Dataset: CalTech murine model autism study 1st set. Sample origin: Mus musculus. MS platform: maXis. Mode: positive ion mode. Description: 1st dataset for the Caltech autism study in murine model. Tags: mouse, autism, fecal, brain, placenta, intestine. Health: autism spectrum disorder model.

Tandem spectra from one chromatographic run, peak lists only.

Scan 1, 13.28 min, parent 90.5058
Major, over 33%: 88.003
Moderate, 8 to 33%: 78.998 / 87.003
Minor, up to 8%: 74.936 / 77.999 / 79.995 / 83.996 / 89.000

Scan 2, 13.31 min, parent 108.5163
Major, over 33%: 77.972 / 78.000 / 86.005 / 87.003 / 89.003 / 89.989 / 95.009 / 97.947 / 104.039 / 106.016

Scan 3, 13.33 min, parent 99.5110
Major, over 33%: 87.002 / 88.004 / 97.007
Moderate, 8 to 33%: 77.997 / 78.999 / 79.995 / 82.999 / 89.000 / 96.008 / 98.004

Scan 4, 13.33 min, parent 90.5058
Major, over 33%: 87.003 / 88.003
Moderate, 8 to 33%: 77.998 / 78.998
Minor, up to 8%: 77.974 / 79.017 / 79.998 / 83.996 / 86.956 / 89.003

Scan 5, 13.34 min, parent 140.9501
Major, over 33%: 97.967 / 98.974 / 116.981 / 140.948
Moderate, 8 to 33%: 95.971 / 102.957 / 113.960 / 118.013 / 118.967 / 134.995

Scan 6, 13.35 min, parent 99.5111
Major, over 33%: 77.998 / 87.003 / 88.003 / 97.008
Moderate, 8 to 33%: 78.998 / 79.996 / 84.993 / 89.000 / 96.008 / 98.005

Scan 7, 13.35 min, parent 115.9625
Major, over 33%: 115.962
Moderate, 8 to 33%: 74.936 / 92.947
Minor, up to 8%: 90.943 / 93.950 / 100.941 / 102.945 / 105.929 / 113.961

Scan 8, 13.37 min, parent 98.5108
Major, over 33%: 87.003 / 88.002 / 96.007 / 97.009
Moderate, 8 to 33%: 77.999 / 78.998 / 89.001 / 89.942
Minor, up to 8%: 76.997 / 95.028

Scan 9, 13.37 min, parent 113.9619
Major, over 33%: 113.962
Moderate, 8 to 33%: 80.993 / 89.998 / 99.005 / 111.015
Minor, up to 8%: 85.996 / 90.948 / 93.006 / 100.938 / 108.019

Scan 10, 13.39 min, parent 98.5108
Major, over 33%: 87.003 / 88.003 / 96.007 / 97.009
Moderate, 8 to 33%: 77.996
Minor, up to 8%: 78.997 / 82.996 / 86.005 / 89.002 / 92.997

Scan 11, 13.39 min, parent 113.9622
Major, over 33%: 113.962
Moderate, 8 to 33%: 89.999 / 90.945 / 93.955 / 99.004 / 100.941
Minor, up to 8%: 80.994 / 85.992 / 101.010 / 111.016

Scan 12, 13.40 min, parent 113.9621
Major, over 33%: 113.962
Moderate, 8 to 33%: 90.946 / 100.939
Minor, up to 8%: 79.055 / 94.998 / 99.947 / 103.949 / 108.957 / 110.021 / 111.014

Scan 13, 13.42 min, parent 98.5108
Major, over 33%: 77.997 / 87.002 / 96.008
Moderate, 8 to 33%: 78.998 / 82.996 / 86.011 / 88.003 / 88.026 / 88.998 / 97.008

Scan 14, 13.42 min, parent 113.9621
Major, over 33%: 113.962
Moderate, 8 to 33%: 90.945 / 100.942
Minor, up to 8%: 84.957 / 89.949 / 90.001 / 90.996 / 99.004 / 101.010 / 102.954

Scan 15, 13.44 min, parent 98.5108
Major, over 33%: 87.003
Moderate, 8 to 33%: 77.995 / 78.999 / 86.007 / 88.004 / 96.007 / 97.009
Minor, up to 8%: 77.020 / 82.995 / 95.014

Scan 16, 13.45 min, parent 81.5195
Major, over 33%: 79.017
Minor, up to 8%: 75.010 / 77.999

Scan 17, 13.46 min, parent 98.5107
Major, over 33%: 77.997 / 87.003 / 96.009
Moderate, 8 to 33%: 90.010 / 97.008
Minor, up to 8%: 78.996 / 82.996 / 86.005 / 88.004 / 92.952

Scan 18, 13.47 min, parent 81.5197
Major, over 33%: 79.017
Minor, up to 8%: 75.009 / 77.106 / 80.019

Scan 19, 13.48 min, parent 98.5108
Major, over 33%: 87.003 / 96.009
Moderate, 8 to 33%: 77.998 / 88.004 / 97.008
Minor, up to 8%: 77.001 / 78.998 / 82.995 / 88.951 / 95.009

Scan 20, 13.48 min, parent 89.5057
Major, over 33%: 87.003
Moderate, 8 to 33%: 77.998
Minor, up to 8%: 76.999 / 79.016 / 82.996 / 86.005 / 88.003

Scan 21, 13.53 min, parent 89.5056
Major, over 33%: 87.003
Moderate, 8 to 33%: 77.997 / 86.005
Minor, up to 8%: 82.995 / 88.004

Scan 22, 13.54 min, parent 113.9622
Major, over 33%: 113.962
Moderate, 8 to 33%: 90.946 / 100.942
Minor, up to 8%: 80.978 / 91.999 / 99.005 / 100.002 / 102.007 / 108.010 / 108.957

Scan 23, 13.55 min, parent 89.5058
Major, over 33%: 87.003
Moderate, 8 to 33%: 77.998
Minor, up to 8%: 82.995 / 86.005

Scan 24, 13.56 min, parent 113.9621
Major, over 33%: 113.962
Moderate, 8 to 33%: 90.946 / 100.942
Minor, up to 8%: 89.939 / 89.962 / 99.004 / 99.996 / 102.007 / 104.964 / 111.014

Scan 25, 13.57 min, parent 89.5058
Major, over 33%: 87.003
Moderate, 8 to 33%: 77.998
Minor, up to 8%: 76.999 / 82.995 / 86.005 / 88.002

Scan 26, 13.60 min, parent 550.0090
Major, over 33%: 526.993
Moderate, 8 to 33%: 115.958 / 527.493 / 527.991 / 538.495
Minor, up to 8%: 133.971 / 470.983 / 517.998 / 525.993 / 528.990

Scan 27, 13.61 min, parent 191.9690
Major, over 33%: 132.957 / 168.945 / 173.955 / 191.968
Moderate, 8 to 33%: 129.970 / 140.950 / 155.975 / 164.979 / 168.968 / 174.981

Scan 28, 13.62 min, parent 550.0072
Major, over 33%: 526.992
Moderate, 8 to 33%: 115.958 / 527.489
Minor, up to 8%: 113.962 / 133.969 / 229.921 / 246.917 / 526.003 / 527.991 / 538.504

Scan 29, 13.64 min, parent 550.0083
Major, over 33%: 526.992
Moderate, 8 to 33%: 115.958 / 133.968 / 525.995 / 527.496 / 527.990 / 538.499
Minor, up to 8%: 113.962 / 526.502 / 537.004

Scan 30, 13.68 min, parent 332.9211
Major, over 33%: 204.886 / 281.912 / 308.898 / 309.906
Moderate, 8 to 33%: 112.057 / 222.896 / 228.878 / 254.892 / 286.870 / 319.920

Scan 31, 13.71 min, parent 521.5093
Major, over 33%: 498.491 / 498.995
Moderate, 8 to 33%: 180.873 / 326.745 / 339.980 / 411.799 / 442.484 / 477.284 / 507.496 / 507.992

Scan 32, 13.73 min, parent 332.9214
Major, over 33%: 204.887 / 281.909 / 309.905
Moderate, 8 to 33%: 162.878 / 214.883 / 222.895 / 236.876 / 240.900 / 268.852 / 308.905

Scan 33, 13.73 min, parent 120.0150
Major, over 33%: 99.008 / 108.012 / 113.962
Moderate, 8 to 33%: 74.951 / 77.000 / 96.007 / 99.051 / 112.975 / 117.024 / 118.013

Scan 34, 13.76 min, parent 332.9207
Major, over 33%: 263.901 / 281.908 / 289.903 / 309.903
Moderate, 8 to 33%: 214.879 / 240.904 / 254.882 / 279.910 / 286.871 / 290.935

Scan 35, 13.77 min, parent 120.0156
Major, over 33%: 96.008 / 108.014 / 113.960
Moderate, 8 to 33%: 86.946 / 97.015 / 99.003 / 109.008 / 111.967 / 112.979 / 117.014

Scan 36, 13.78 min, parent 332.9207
Major, over 33%: 240.904 / 281.913 / 291.893 / 309.899
Moderate, 8 to 33%: 186.875 / 200.865 / 245.887 / 307.907 / 308.896 / 310.914

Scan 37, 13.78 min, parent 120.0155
Major, over 33%: 108.014
Moderate, 8 to 33%: 87.005 / 96.010 / 108.042 / 111.967 / 112.977 / 113.962 / 117.020
Minor, up to 8%: 97.012 / 112.995

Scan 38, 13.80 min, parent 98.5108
Major, over 33%: 87.003
Moderate, 8 to 33%: 77.998 / 96.009
Minor, up to 8%: 82.992 / 86.006 / 87.075 / 88.951 / 90.007 / 95.012 / 97.006

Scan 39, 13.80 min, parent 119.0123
Major, over 33%: 108.015
Moderate, 8 to 33%: 87.004 / 88.952 / 99.954 / 104.017 / 107.013 / 111.967 / 113.940 / 113.963 / 119.010

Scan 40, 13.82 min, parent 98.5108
Major, over 33%: 87.003
Moderate, 8 to 33%: 77.998 / 96.008
Minor, up to 8%: 78.998 / 86.006 / 88.003 / 88.021 / 90.007 / 90.943 / 97.006

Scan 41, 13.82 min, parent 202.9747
Major, over 33%: 116.973 / 132.967 / 160.962 / 178.973 / 202.976
Moderate, 8 to 33%: 142.962 / 159.944 / 160.943 / 177.982 / 179.974

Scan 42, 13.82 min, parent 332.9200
Major, over 33%: 186.875 / 204.887 / 222.901 / 245.894 / 254.886 / 281.906 / 286.864 / 308.893 / 309.912
Moderate, 8 to 33%: 291.892

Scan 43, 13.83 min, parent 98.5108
Major, over 33%: 77.997 / 87.003
Moderate, 8 to 33%: 82.995 / 88.003 / 96.009
Minor, up to 8%: 86.006 / 89.963 / 90.008 / 90.947 / 97.010

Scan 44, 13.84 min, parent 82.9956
Major, over 33%: 77.997
Moderate, 8 to 33%: 79.519 / 80.529 / 81.016 / 82.996

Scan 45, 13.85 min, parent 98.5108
Major, over 33%: 87.003 / 96.009
Moderate, 8 to 33%: 77.998 / 82.996
Minor, up to 8%: 77.002 / 78.996 / 86.006 / 88.003 / 90.008 / 97.010

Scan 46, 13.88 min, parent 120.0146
Major, over 33%: 108.014
Moderate, 8 to 33%: 109.013 / 111.967 / 112.980 / 113.965 / 114.962 / 118.014
Minor, up to 8%: 97.010 / 99.010 / 107.918

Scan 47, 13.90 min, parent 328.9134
Major, over 33%: 246.862 / 264.869 / 282.881
Moderate, 8 to 33%: 202.868 / 208.880 / 236.871 / 244.867 / 244.911 / 279.909 / 305.897

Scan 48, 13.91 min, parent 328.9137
Major, over 33%: 246.860 / 262.913 / 264.867 / 282.881
Moderate, 8 to 33%: 190.871 / 208.881 / 262.876 / 280.930 / 306.924 / 324.922

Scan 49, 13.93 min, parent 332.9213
Major, over 33%: 204.886 / 218.867 / 222.901 / 245.886 / 263.898 / 281.911 / 308.902 / 309.905
Moderate, 8 to 33%: 240.904 / 254.906

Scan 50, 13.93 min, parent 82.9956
Major, over 33%: 77.997 / 82.995
Moderate, 8 to 33%: 77.697 / 77.966 / 79.518 / 80.522

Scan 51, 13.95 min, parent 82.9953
Major, over 33%: 77.997
Moderate, 8 to 33%: 79.014 / 82.996
Minor, up to 8%: 76.998 / 78.036

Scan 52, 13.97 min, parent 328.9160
Major, over 33%: 190.869 / 246.859 / 264.871 / 282.883 / 305.898
Moderate, 8 to 33%: 170.904 / 208.879 / 214.880 / 262.927 / 265.932

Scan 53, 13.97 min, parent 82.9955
Major, over 33%: 77.998
Moderate, 8 to 33%: 76.025 / 77.001

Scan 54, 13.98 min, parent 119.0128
Major, over 33%: 108.013 / 113.960 / 117.014
Moderate, 8 to 33%: 76.934 / 96.007 / 97.950 / 109.947 / 114.020 / 116.012 / 119.015

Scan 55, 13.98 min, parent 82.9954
Major, over 33%: 77.998
Moderate, 8 to 33%: 82.995

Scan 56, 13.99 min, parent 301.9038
Major, over 33%: 204.887 / 260.876 / 278.891 / 296.900
Moderate, 8 to 33%: 131.927 / 186.875 / 199.870 / 208.878 / 276.929 / 277.888

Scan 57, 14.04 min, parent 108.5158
Major, over 33%: 87.003
Moderate, 8 to 33%: 77.000 / 77.998 / 86.005 / 90.947 / 98.013 / 99.948
Minor, up to 8%: 81.997 / 96.997 / 105.009

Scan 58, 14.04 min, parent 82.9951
Major, over 33%: 77.997
Moderate, 8 to 33%: 77.927 / 78.500 / 79.514

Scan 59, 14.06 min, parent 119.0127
Major, over 33%: 96.009 / 108.012
Moderate, 8 to 33%: 76.950 / 87.004 / 102.937 / 107.017 / 111.967 / 112.947 / 114.955 / 117.019

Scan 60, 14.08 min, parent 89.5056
Major, over 33%: 87.003
Moderate, 8 to 33%: 77.998 / 82.996
Minor, up to 8%: 77.000 / 86.005

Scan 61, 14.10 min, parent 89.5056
Major, over 33%: 87.003
Moderate, 8 to 33%: 77.998
Minor, up to 8%: 77.000 / 82.995 / 86.005 / 88.004

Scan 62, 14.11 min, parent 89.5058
Major, over 33%: 87.003
Moderate, 8 to 33%: 77.997
Minor, up to 8%: 82.996 / 86.006

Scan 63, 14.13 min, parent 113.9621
Major, over 33%: 113.962
Moderate, 8 to 33%: 90.946 / 100.941
Minor, up to 8%: 79.021 / 89.999 / 94.980 / 99.007 / 103.939 / 108.958 / 111.947

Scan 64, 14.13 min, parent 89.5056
Major, over 33%: 87.003
Moderate, 8 to 33%: 77.997 / 86.005
Minor, up to 8%: 82.995 / 86.880 / 87.996

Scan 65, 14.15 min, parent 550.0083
Major, over 33%: 526.991
Moderate, 8 to 33%: 115.959 / 525.991 / 527.498 / 527.991 / 538.503
Minor, up to 8%: 113.963 / 517.978 / 528.994 / 536.998

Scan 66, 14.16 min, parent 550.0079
Major, over 33%: 526.992
Moderate, 8 to 33%: 115.959 / 133.969 / 527.497 / 527.987 / 538.504
Minor, up to 8%: 247.930 / 525.994 / 536.996 / 539.494

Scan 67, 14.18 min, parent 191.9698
Major, over 33%: 173.957 / 191.969
Moderate, 8 to 33%: 81.070 / 132.956 / 146.020 / 149.943 / 150.928 / 150.963 / 164.981 / 168.943

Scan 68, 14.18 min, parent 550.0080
Major, over 33%: 526.994
Moderate, 8 to 33%: 115.958 / 525.985 / 527.496 / 527.994 / 538.500 / 539.490
Minor, up to 8%: 528.489 / 528.983 / 538.004

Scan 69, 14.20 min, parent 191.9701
Major, over 33%: 132.955 / 191.970
Moderate, 8 to 33%: 133.079 / 149.939 / 149.962 / 150.938 / 150.967 / 167.996 / 173.959 / 188.114

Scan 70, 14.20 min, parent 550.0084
Major, over 33%: 526.992
Moderate, 8 to 33%: 115.958 / 133.971 / 525.989 / 527.493 / 527.994 / 536.984 / 538.506
Minor, up to 8%: 470.979 / 528.492

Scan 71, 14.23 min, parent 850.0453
Major, over 33%: 808.000 / 850.048
Moderate, 8 to 33%: 267.911 / 451.947 / 675.972 / 807.923 / 808.995 / 810.007
Minor, up to 8%: 227.926 / 791.891

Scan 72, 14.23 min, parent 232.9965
Major, over 33%: 132.958 / 173.962 / 190.984 / 191.972 / 209.977
Moderate, 8 to 33%: 149.937 / 150.966 / 172.982 / 174.986 / 208.974

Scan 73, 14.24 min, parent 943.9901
Major, over 33%: 943.991
Moderate, 8 to 33%: 656.247 / 765.593 / 922.007
Minor, up to 8%: 369.935 / 458.421 / 519.630 / 845.620 / 852.237 / 860.200

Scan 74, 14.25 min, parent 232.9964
Major, over 33%: 132.955 / 173.960 / 190.987 / 191.968 / 209.978 / 232.999
Moderate, 8 to 33%: 130.963 / 142.951 / 149.942 / 171.960

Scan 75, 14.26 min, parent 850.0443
Major, over 33%: 808.001
Moderate, 8 to 33%: 655.980 / 809.006 / 850.049
Minor, up to 8%: 265.014 / 431.955 / 675.978 / 725.737 / 730.084 / 845.979

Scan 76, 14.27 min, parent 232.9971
Major, over 33%: 132.956 / 173.961 / 191.969
Moderate, 8 to 33%: 131.930 / 142.954 / 173.985 / 192.949 / 192.979 / 210.931 / 214.986

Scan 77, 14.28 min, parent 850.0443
Major, over 33%: 807.998 / 850.041
Moderate, 8 to 33%: 655.976 / 675.984 / 808.978 / 809.007
Minor, up to 8%: 299.929 / 695.992 / 807.826 / 839.459

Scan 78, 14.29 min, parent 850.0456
Major, over 33%: 807.998 / 850.050
Moderate, 8 to 33%: 675.998 / 808.988
Minor, up to 8%: 339.944 / 391.345 / 393.268 / 665.296 / 753.003 / 807.902

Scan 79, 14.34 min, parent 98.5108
Major, over 33%: 87.004
Moderate, 8 to 33%: 77.997 / 87.971 / 87.989 / 90.948 / 96.009

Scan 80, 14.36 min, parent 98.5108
Major, over 33%: 82.993 / 87.002 / 96.010
Moderate, 8 to 33%: 74.953 / 77.998 / 90.947 / 95.030 / 97.010

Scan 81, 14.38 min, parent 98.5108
Major, over 33%: 77.999 / 87.003
Moderate, 8 to 33%: 88.004 / 94.982 / 95.014

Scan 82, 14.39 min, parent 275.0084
Major, over 33%: 132.960 / 173.959 / 191.969 / 209.980 / 214.989
Moderate, 8 to 33%: 131.950 / 131.975 / 155.969 / 174.966 / 251.996

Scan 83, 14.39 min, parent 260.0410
Major, over 33%: 98.975 / 158.996 / 177.007 / 195.017
Moderate, 8 to 33%: 105.866 / 116.985 / 140.002 / 158.010 / 219.019 / 237.025

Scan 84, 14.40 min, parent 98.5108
Major, over 33%: 87.003
Moderate, 8 to 33%: 77.997 / 95.008 / 96.009

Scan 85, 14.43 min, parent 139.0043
Major, over 33%: 98.974 / 116.984
Moderate, 8 to 33%: 96.971 / 99.951 / 117.970 / 120.995 / 125.962 / 126.967 / 136.976 / 139.001

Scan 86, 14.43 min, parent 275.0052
Major, over 33%: 132.958 / 173.962 / 191.970 / 209.979 / 214.989 / 233.984
Moderate, 8 to 33%: 149.959 / 158.934 / 174.977 / 190.986

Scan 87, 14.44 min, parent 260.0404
Major, over 33%: 98.975 / 157.971 / 158.013 / 158.996 / 177.006 / 195.017 / 237.019
Moderate, 8 to 33%: 140.001 / 175.984 / 219.020

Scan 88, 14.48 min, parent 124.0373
Major, over 33%: 124.037
Moderate, 8 to 33%: 113.964
Minor, up to 8%: 119.016

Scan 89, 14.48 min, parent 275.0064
Major, over 33%: 132.958 / 191.969
Moderate, 8 to 33%: 150.969 / 173.960 / 192.963 / 214.988 / 233.984 / 234.949 / 234.987 / 251.994

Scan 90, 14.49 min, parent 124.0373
Major, over 33%: 124.036
Moderate, 8 to 33%: 107.069 / 113.959
Minor, up to 8%: 99.948 / 103.011 / 116.941

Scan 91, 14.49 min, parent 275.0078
Major, over 33%: 191.969
Moderate, 8 to 33%: 132.955 / 150.967 / 173.958 / 192.986 / 209.981 / 214.981 / 215.981 / 232.998 / 233.986

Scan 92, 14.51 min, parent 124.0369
Major, over 33%: 124.037
Moderate, 8 to 33%: 100.031 / 113.960
Minor, up to 8%: 78.033 / 84.937 / 84.958 / 98.988 / 112.034 / 119.015

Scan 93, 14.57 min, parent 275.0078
Major, over 33%: 132.955 / 142.953 / 173.960 / 191.971 / 209.982 / 214.982
Moderate, 8 to 33%: 174.960 / 192.972 / 233.980 / 251.993

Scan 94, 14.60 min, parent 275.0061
Major, over 33%: 132.957 / 173.960 / 191.970 / 209.981 / 214.989 / 233.984
Moderate, 8 to 33%: 142.951 / 149.961 / 150.968 / 251.992

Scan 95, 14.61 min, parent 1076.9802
Major, over 33%: 789.996 / 1035.953 / 1053.966
Moderate, 8 to 33%: 154.055 / 156.062 / 636.888 / 892.847 / 922.021 / 1036.934 / 1054.979

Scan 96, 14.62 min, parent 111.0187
Major, over 33%: 87.003 / 96.008
Moderate, 8 to 33%: 88.003 / 89.083 / 97.009 / 99.013 / 100.029
Minor, up to 8%: 88.022 / 98.998 / 109.018

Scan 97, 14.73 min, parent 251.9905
Major, over 33%: 227.937 / 245.946
Moderate, 8 to 33%: 150.937 / 160.915 / 168.920 / 189.984 / 209.922 / 212.989 / 223.068 / 227.971

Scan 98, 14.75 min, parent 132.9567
Major, over 33%: 132.957
Moderate, 8 to 33%: 86.097 / 90.947 / 92.901
Minor, up to 8%: 79.018 / 118.978 / 121.961

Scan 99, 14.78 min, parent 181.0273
Major, over 33%: 97.967 / 98.973 / 139.967 / 140.002 / 141.955 / 157.974 / 159.968
Moderate, 8 to 33%: 116.986 / 158.981 / 176.017

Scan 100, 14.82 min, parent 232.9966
Major, over 33%: 173.959 / 191.970
Moderate, 8 to 33%: 132.955 / 148.975 / 150.962 / 190.957 / 190.983 / 197.927 / 209.981 / 210.987

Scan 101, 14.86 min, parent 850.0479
Major, over 33%: 808.000 / 850.048
Moderate, 8 to 33%: 809.011
Minor, up to 8%: 317.938 / 431.945 / 543.958 / 563.959 / 675.988 / 677.978 / 810.016

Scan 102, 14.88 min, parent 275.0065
Major, over 33%: 173.962 / 191.969 / 209.978 / 233.979
Moderate, 8 to 33%: 132.955 / 150.965 / 167.969 / 192.948 / 214.985 / 251.990

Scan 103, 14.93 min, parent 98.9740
Major, over 33%: 98.973
Minor, up to 8%: 80.970 / 82.969 / 88.005 / 97.008

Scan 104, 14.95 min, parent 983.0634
Major, over 33%: 922.008
Moderate, 8 to 33%: 677.962 / 789.999 / 923.005
Minor, up to 8%: 175.995 / 247.929 / 453.949 / 545.967 / 565.962 / 607.619

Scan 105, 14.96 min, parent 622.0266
Major, over 33%: 622.027
Moderate, 8 to 33%: 136.062 / 249.902 / 309.841
Minor, up to 8%: 281.830 / 331.948 / 373.963 / 415.182 / 520.007 / 573.216

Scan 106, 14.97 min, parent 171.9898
Major, over 33%: 90.945 / 100.942 / 111.982 / 132.957 / 142.951 / 149.962 / 150.967 / 155.972
Moderate, 8 to 33%: 129.993 / 149.001

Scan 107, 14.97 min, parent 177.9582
Major, over 33%: 98.975 / 116.985
Moderate, 8 to 33%: 91.051 / 126.043 / 134.991 / 146.965 / 160.973 / 174.984 / 175.976 / 176.030

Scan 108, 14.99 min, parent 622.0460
Major, over 33%: 182.967 / 269.933 / 289.945 / 290.924 / 310.945 / 320.338 / 321.009 / 348.958 / 363.987 / 414.058

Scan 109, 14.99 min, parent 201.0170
Major, over 33%: 98.973
Moderate, 8 to 33%: 116.981 / 157.971 / 158.994 / 175.986 / 177.007
Minor, up to 8%: 118.967 / 126.966 / 141.971 / 158.012

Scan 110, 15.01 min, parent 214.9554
Major, over 33%: 132.958 / 142.952 / 150.967 / 155.973 / 173.960 / 173.981 / 191.969
Moderate, 8 to 33%: 90.948 / 100.942 / 209.980

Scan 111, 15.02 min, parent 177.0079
Major, over 33%: 98.975
Moderate, 8 to 33%: 100.124 / 118.966 / 126.968 / 132.957 / 132.971 / 134.955 / 135.003 / 143.956 / 157.973

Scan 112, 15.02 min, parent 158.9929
Major, over 33%: 98.975 / 116.985
Moderate, 8 to 33%: 133.961
Minor, up to 8%: 92.949 / 99.979 / 101.001 / 128.958 / 134.998 / 144.952 / 153.008

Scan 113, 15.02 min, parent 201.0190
Major, over 33%: 98.975
Moderate, 8 to 33%: 116.970 / 116.985 / 158.995 / 175.984
Minor, up to 8%: 118.942 / 134.995 / 177.011 / 177.955 / 177.981
